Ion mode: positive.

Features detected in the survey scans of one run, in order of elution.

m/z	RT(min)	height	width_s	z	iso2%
140.995	14.28	3.9e1	8	-	-
243.889	14.28	3.6e1	6	-	-
110.016	14.28	1.5e1	10	-	-
639.105	14.29	1.5e1	3	-	-
145.956	14.30	2.9e1	8	-	-
182.959	14.30	2.3e1	4	-	-
833.298	14.30	1.5e1	5	-	-
352.318	14.31	5.9e1	7	-	-
158.961	14.31	1.7e1	3	-	-
254.088	14.31	1.7e1	6	-	-
482.413	14.32	2.4e1	3	-	-
767.382	14.33	4.9e1	6	-	-
353.317	14.33	1.8e1	3	-	-
578.182	14.33	1.2e1	4	-	-
316.202	14.33	1.2e1	4	-	-
581.388	14.33	6.7e1	4	-	-
233.154	14.33	2.2e1	6	-	-
466.426	14.33	1.8e1	4	-	-
631.391	14.33	1.7e1	6	-	-
480.444	14.33	1.5e1	4	-	-
138.974	14.33	1.3e1	3	-	-
355.283	14.34	6.6e1	4	1	-
583.401	14.34	5.6e1	4	-	-
539.190	14.34	5.3e1	3	-	-
383.257	14.34	5.0e1	6	-	-
317.210	14.34	4.3e1	3	-	-
186.976	14.34	2.8e1	9	-	-
245.222	14.34	2.7e1	5	-	-
142.991	14.34	1.9e1	4	-	-
655.397	14.34	1.6e1	4	-	-
654.404	14.34	1.5e1	4	-	-
395.253	14.34	1.5e1	4	-	-
184.985	14.35	5.9e1	10	-	-
466.256	14.35	5.1e1	6	-	-
597.391	14.35	4.2e1	4	-	-
649.390	14.35	3.0e1	9	-	-
381.237	14.35	2.4e1	6	-	-
632.400	14.35	2.2e1	6	-	-
181.126	14.35	2.0e1	5	-	-
382.255	14.36	1.2e1	4	-	-
466.411	14.37	2.7e1	4	-	-
398.247	14.37	1.8e1	4	-	-
506.239	14.38	1.3e1	5	-	-
114.014	14.38	1.2e1	5	-	-
448.250	14.38	5.9e1	10	-	-
245.879	14.38	2.9e1	6	-	-
143.959	14.39	6.0e1	12	-	-
270.091	14.40	5.1e1	7	-	-
311.258	14.41	6.7e1	10	-	-
443.334	14.41	2.2e1	6	-	-
101.510	14.41	1.4e1	3	-	-
541.179	14.43	3.6e1	8	-	-
270.594	14.43	1.3e1	6	-	-
422.384	14.44	2.8e1	8	-	-
617.403	14.44	1.9e1	3	-	-
449.251	14.44	1.8e1	5	-	-
112.516	14.44	3.3e1	20	-	-
145.951	14.44	2.5e1	5	-	-
408.359	14.44	1.7e1	2	-	-
243.885	14.45	5.1e1	13	-	-
531.402	14.45	2.0e1	3	-	-
117.956	14.45	1.2e1	9	-	-
377.316	14.45	1.2e1	7	-	-
140.996	14.46	4.3e1	12	-	-
182.960	14.46	3.2e1	9	-	-
223.985	14.46	2.7e1	8	-	-
290.606	14.46	1.8e1	6	-	-
378.348	14.47	2.8e1	6	-	-
245.876	14.47	2.6e1	4	-	-
284.903	14.47	1.9e1	4	-	-
142.990	14.47	1.9e1	8	-	-
311.255	14.48	6.7e1	3	-	-
539.187	14.48	6.0e1	5	-	-
616.401	14.48	2.6e1	4	-	-
617.412	14.48	2.5e1	3	-	-
101.507	14.48	1.4e1	5	-	-
492.444	14.48	1.3e1	6	-	-
338.338	14.49	2.5e1	10	-	-
600.416	14.49	1.8e1	2	-	-
632.608	14.49	1.2e1	4	-	-
140.991	14.49	4.0e1	7	-	-
615.401	14.49	2.7e1	5	-	-
543.181	14.49	1.3e1	5	-	-
113.014	14.50	4.5e1	45	-	-
448.256	14.51	6.1e1	5	-	-
144.976	14.51	1.7e1	10	-	-
291.608	14.52	1.3e1	3	-	-
184.984	14.53	6.9e1	13	-	-
352.321	14.53	5.2e1	3	-	-
243.881	14.53	4.7e1	4	-	-
110.019	14.53	1.7e1	6	-	-
480.448	14.54	1.5e1	12	-	-
397.374	14.54	1.3e1	4	-	-
138.974	14.54	1.3e1	4	-	-
270.090	14.55	6.1e1	4	-	-
540.191	14.55	2.1e1	4	-	-
144.983	14.55	1.7e1	6	-	-
115.963	14.55	2.6e1	20	-	-
100.010	14.55	1.8e1	9	-	-
596.608	14.55	1.2e1	5	-	-
538.531	14.56	1.2e1	7	-	-
452.378	14.57	1.6e1	3	-	-
284.910	14.58	2.5e1	7	-	-
543.193	14.58	2.1e1	4	-	-
112.517	14.59	2.7e1	5	-	-
564.544	14.59	1.5e1	7	-	-
726.479	14.59	1.5e1	4	-	-
417.234	14.59	1.3e1	3	-	-
582.581	14.59	1.3e1	5	-	-
534.493	14.59	1.2e1	5	-	-
541.185	14.60	6.0e1	13	-	-
478.439	14.60	1.9e1	3	-	-
540.183	14.60	3.2e1	7	-	-
639.109	14.60	2.4e1	4	-	-
606.604	14.60	1.3e1	4	-	-
302.972	14.61	2.2e1	4	-	-
536.508	14.61	1.4e1	5	-	-
256.913	14.61	1.3e1	7	-	-
485.290	14.62	2.6e1	5	-	-
537.182	14.62	1.9e1	8	-	-
632.616	14.63	1.3e1	4	-	-
270.093	14.64	6.5e1	15	-	-
290.608	14.64	2.8e1	6	-	-
408.364	14.65	1.3e1	3	-	-
577.328	14.65	2.5e1	3	-	-
510.478	14.65	1.8e1	5	-	-
449.256	14.67	4.3e1	3	-	-
145.956	14.67	2.6e1	4	-	-
453.789	14.67	1.2e1	5	-	-
540.545	14.67	1.2e1	4	-	-
270.594	14.68	2.0e1	7	-	-
589.420	14.68	1.5e1	5	-	-
599.395	14.69	4.5e1	7	-	-
101.068	14.69	2.7e1	5	-	-
594.577	14.69	1.6e1	3	-	-
590.559	14.69	1.6e1	4	-	-
738.367	14.70	5.1e1	4	-	-
724.366	14.70	4.7e1	3	-	-
368.623	14.70	2.8e1	4	-	-
739.218	14.70	2.7e1	3	-	-
739.380	14.70	2.1e1	4	-	-
601.417	14.70	1.7e1	7	-	-
604.568	14.70	1.6e1	4	-	-
716.340	14.70	1.5e1	4	-	-
634.598	14.70	1.5e1	2	-	-
522.507	14.70	1.5e1	5	-	-
367.621	14.71	6.1e1	4	2	-
388.137	14.71	3.8e1	4	-	-
811.366	14.71	1.5e1	7	-	-
732.439	14.71	7.0e1	4	-	-
616.404	14.71	6.3e1	11	-	-
540.434	14.71	2.4e1	4	-	-
431.216	14.71	2.0e1	5	-	-
578.550	14.71	1.7e1	4	-	-
480.453	14.71	1.6e1	6	-	-
588.735	14.71	1.5e1	3	-	-
633.396	14.72	4.1e1	6	-	-
600.408	14.72	3.3e1	7	-	-
639.106	14.72	2.0e1	6	-	-
383.687	14.72	1.8e1	5	-	-
538.527	14.72	1.6e1	4	-	-
633.413	14.73	4.1e1	3	-	-
507.253	14.73	3.8e1	5	-	-
468.432	14.73	2.8e1	5	-	-
142.994	14.73	2.1e1	8	-	-
182.191	14.73	1.2e1	7	-	-
271.089	14.74	4.1e1	12	-	-
290.611	14.74	3.1e1	3	-	-
467.266	14.75	4.9e1	13	-	-
182.960	14.75	3.3e1	9	-	-
534.492	14.75	1.7e1	6	-	-
101.070	14.76	3.4e1	12	-	-
302.974	14.76	3.1e1	5	-	-
115.967	14.76	2.4e1	8	-	-
624.819	14.76	1.7e1	5	-	-
687.109	14.76	1.6e1	4	-	-
449.254	14.76	3.9e1	6	-	-
506.245	14.76	3.2e1	10	-	-
158.963	14.76	1.5e1	6	-	-
532.472	14.76	1.2e1	5	-	-
114.014	14.76	1.2e1	4	-	-
617.417	14.77	3.3e1	3	-	-
223.987	14.77	3.1e1	5	-	-
562.526	14.77	1.8e1	5	-	-
494.450	14.77	1.8e1	4	-	-
588.543	14.77	1.5e1	7	-	-
244.887	14.77	1.2e1	3	-	-
383.184	14.78	2.8e1	3	-	-
632.618	14.78	1.5e1	6	-	-
290.606	14.79	2.6e1	5	-	-
453.783	14.79	1.2e1	4	-	-
314.274	14.80	3.2e1	14	-	-
967.544	14.80	2.3e1	5	-	-
608.600	14.80	2.2e1	3	-	-
664.658	14.80	1.8e1	5	-	-
534.503	14.80	1.6e1	6	-	-
673.424	14.81	5.0e1	6	1	-
186.981	14.81	3.9e1	9	-	-
480.430	14.81	2.0e1	3	-	-
536.199	14.81	1.5e1	4	-	-
467.262	14.82	4.8e1	5	-	-
483.264	14.82	3.7e1	7	-	-
580.557	14.82	2.4e1	4	-	-
508.264	14.82	1.7e1	3	-	-
564.546	14.82	1.6e1	3	-	-
529.382	14.82	5.9e1	4	-	-
727.476	14.82	4.4e1	9	-	-
270.596	14.82	2.4e1	13	-	-
506.455	14.82	2.2e1	5	-	-
604.562	14.82	2.0e1	7	-	-
636.621	14.82	1.9e1	4	-	-
383.173	14.82	1.8e1	6	-	-
355.323	14.82	1.4e1	5	-	-
241.884	14.83	1.8e1	6	-	-
646.596	14.83	1.3e1	4	-	-
354.333	14.84	6.2e1	4	-	-
873.496	14.84	3.0e1	3	1	-
691.446	14.84	2.3e1	2	-	-
100.010	14.84	2.0e1	3	-	-
618.589	14.84	1.7e1	4	-	-
554.558	14.84	1.7e1	10	-	-
685.114	14.85	2.7e1	12	-	-
291.608	14.85	1.9e1	8	-	-
467.267	14.86	5.5e1	8	-	-
550.525	14.87	2.0e1	4	-	-
302.967	14.87	3.7e1	3	-	-
145.957	14.87	2.8e1	6	-	-
568.564	14.87	2.2e1	3	-	-
648.617	14.87	2.0e1	5	-	-
466.409	14.87	1.9e1	3	-	-
144.986	14.87	1.6e1	4	-	-
544.472	14.87	1.4e1	5	-	-
639.113	14.88	3.7e1	6	-	-
554.544	14.88	3.0e1	4	-	-
578.187	14.88	2.5e1	5	-	-
620.603	14.88	2.2e1	11	-	-
532.481	14.88	1.9e1	5	-	-
512.512	14.88	1.8e1	4	-	-
579.550	14.88	1.4e1	5	-	-
582.207	14.88	1.2e1	3	-	-
271.097	14.89	3.6e1	5	-	-
314.278	14.89	3.4e1	7	-	-
101.505	14.89	1.4e1	7	-	-
270.590	14.90	2.4e1	5	-	-
578.180	14.90	2.4e1	4	-	-
522.492	14.90	1.9e1	4	-	-
646.613	14.90	1.6e1	8	-	-
453.795	14.90	1.6e1	7	-	-
470.462	14.90	1.4e1	4	-	-
633.398	14.91	2.0e1	4	-	-
622.637	14.91	1.9e1	3	-	-
244.889	14.91	1.8e1	6	-	-
638.645	14.91	1.6e1	4	-	-
506.255	14.92	4.4e1	8	-	-
142.989	14.92	2.5e1	5	-	-
338.336	14.92	1.8e1	7	-	-
632.593	14.92	1.7e1	4	-	-
570.460	14.92	1.6e1	4	-	-
110.019	14.92	1.4e1	8	-	-
507.255	14.93	5.8e1	3	-	-
506.471	14.93	1.8e1	4	-	-
640.127	14.93	1.5e1	4	-	-
574.526	14.93	1.8e1	4	-	-
182.960	14.94	4.0e1	5	-	-
337.275	14.94	1.8e1	3	-	-
616.398	14.95	3.9e1	5	-	-
483.262	14.95	3.3e1	5	-	-
603.551	14.95	1.7e1	2	-	-
112.085	14.95	1.2e1	4	-	-
564.544	14.96	2.5e1	5	-	-
286.906	14.96	1.9e1	6	-	-
526.531	14.96	1.9e1	6	-	-
457.342	14.96	1.6e1	3	-	-
581.588	14.96	1.5e1	4	-	-
643.108	14.96	1.2e1	4	-	-
506.245	14.97	4.4e1	3	-	-
165.987	14.97	3.4e1	11	-	-
639.120	14.98	3.7e1	5	-	-
101.508	14.98	2.6e1	6	-	-
576.534	14.98	2.2e1	4	-	-
636.644	14.98	2.0e1	3	-	-
100.956	14.98	1.5e1	4	-	-
245.877	14.98	4.2e1	4	-	-
550.524	14.98	2.6e1	5	-	-
644.601	14.98	1.6e1	3	-	-
509.465	14.98	1.4e1	3	-	-
506.250	14.99	5.2e1	10	-	-
364.351	14.99	1.7e1	4	-	-
565.535	14.99	1.5e1	7	-	-
543.192	15.00	4.9e1	7	-	-
223.987	15.00	3.9e1	8	-	-
453.787	15.00	2.4e1	4	-	-
101.008	15.00	2.4e1	7	-	-
506.455	15.00	2.3e1	3	-	-
546.486	15.00	1.9e1	3	-	-
687.132	15.00	1.8e1	5	-	-
646.624	15.00	1.7e1	6	-	-
989.546	15.00	1.4e1	4	-	-
540.181	15.01	4.5e1	7	-	-
338.335	15.01	3.4e1	6	-	-
548.500	15.01	2.3e1	6	-	-
244.882	15.01	2.2e1	4	-	-
616.562	15.01	2.0e1	6	-	-
633.597	15.01	1.8e1	6	-	-
532.480	15.01	1.6e1	6	-	-
556.469	15.01	1.2e1	5	-	-
599.403	15.02	5.1e1	10	-	-
284.909	15.02	4.5e1	15	-	-
543.180	15.02	3.4e1	5	-	-
550.515	15.02	3.2e1	5	-	-
483.269	15.02	3.1e1	7	-	-
639.389	15.02	2.0e1	4	-	-
601.406	15.02	1.8e1	8	-	-
146.980	15.02	1.8e1	6	-	-
311.256	15.03	7.0e1	10	-	-
467.274	15.03	4.6e1	17	-	-
335.165	15.03	3.4e1	3	-	-
142.989	15.03	3.3e1	4	-	-
291.605	15.03	1.7e1	7	-	-
263.235	15.04	6.8e1	5	-	-
399.387	15.04	4.4e1	5	1	-
615.399	15.04	4.2e1	11	-	-
302.975	15.04	4.1e1	10	-	-
524.508	15.04	3.9e1	7	-	-
437.093	15.04	2.3e1	3	-	-
656.599	15.04	1.8e1	4	-	-
510.488	15.04	3.3e1	5	-	-
286.909	15.04	2.4e1	3	-	-
660.629	15.04	2.2e1	3	-	-
645.595	15.04	1.2e1	3	-	-
102.127	15.04	1.1e1	6	-	-
245.880	15.05	4.9e1	6	-	-
314.274	15.05	3.1e1	7	-	-
520.480	15.05	2.4e1	11	-	-
578.186	15.05	2.1e1	8	-	-
630.588	15.05	1.7e1	5	-	-
466.404	15.05	1.6e1	4	-	-
735.452	15.06	6.2e1	5	-	-
182.959	15.06	5.4e1	6	-	-
606.591	15.06	2.4e1	10	-	-
568.574	15.06	2.3e1	5	-	-
497.483	15.06	1.3e1	4	-	-
538.193	15.06	1.2e1	4	-	-
496.450	15.07	2.8e1	4	-	-
138.975	15.07	2.7e1	5	-	-
124.963	15.07	2.1e1	5	-	-
535.490	15.07	1.5e1	7	-	-
621.597	15.07	1.5e1	2	-	-
494.455	15.09	2.5e1	5	-	-
610.618	15.09	2.4e1	5	-	-
115.965	15.09	6.2e1	15	-	-
145.958	15.09	4.6e1	12	-	-
730.506	15.09	2.4e1	6	-	-
244.888	15.09	2.0e1	5	-	-
146.984	15.09	1.8e1	4	-	-
570.468	15.09	1.6e1	7	-	-
689.125	15.09	1.5e1	4	-	-
165.991	15.10	4.0e1	20	-	-
620.607	15.10	2.4e1	4	-	-
312.255	15.10	1.3e1	6	-	-
101.508	15.11	4.2e1	7	-	-
548.515	15.11	3.1e1	3	-	-
580.572	15.11	2.9e1	4	-	-
622.266	15.11	2.2e1	4	-	-
975.535	15.11	1.8e1	5	-	-
518.468	15.11	1.3e1	3	-	-
142.992	15.12	3.6e1	6	-	-
617.416	15.12	2.3e1	5	-	-
565.548	15.12	1.8e1	8	-	-
607.578	15.12	1.5e1	5	-	-
113.517	15.12	1.5e1	13	-	-
600.532	15.12	1.3e1	5	-	-
582.570	15.13	2.8e1	5	-	-
636.632	15.13	2.1e1	8	-	-
664.658	15.13	2.0e1	8	-	-
509.495	15.13	1.6e1	3	-	-
188.979	15.13	1.5e1	7	-	-
514.518	15.13	1.3e1	7	-	-
291.268	15.14	4.6e1	3	-	-
309.300	15.14	4.3e1	4	-	-
244.877	15.14	2.2e1	2	-	-
563.525	15.14	1.9e1	5	-	-
103.955	15.14	1.5e1	7	-	-
182.962	15.15	6.6e1	6	-	-
245.878	15.15	3.9e1	6	-	-
138.977	15.15	3.2e1	12	-	-
624.631	15.15	2.2e1	3	-	-
532.474	15.15	2.0e1	9	-	-
539.525	15.15	1.9e1	6	-	-
468.443	15.15	1.5e1	4	-	-
567.563	15.15	1.3e1	4	-	-
644.618	15.15	1.2e1	5	-	-
928.229	15.15	1.2e1	4	-	-
186.980	15.15	5.9e1	20	-	-
508.261	15.15	4.0e1	11	-	-
522.499	15.15	2.8e1	6	-	-
468.273	15.15	1.5e1	9	-	-
507.458	15.15	1.3e1	6	-	-
485.287	15.16	3.7e1	6	-	-
114.016	15.16	3.4e1	14	-	-
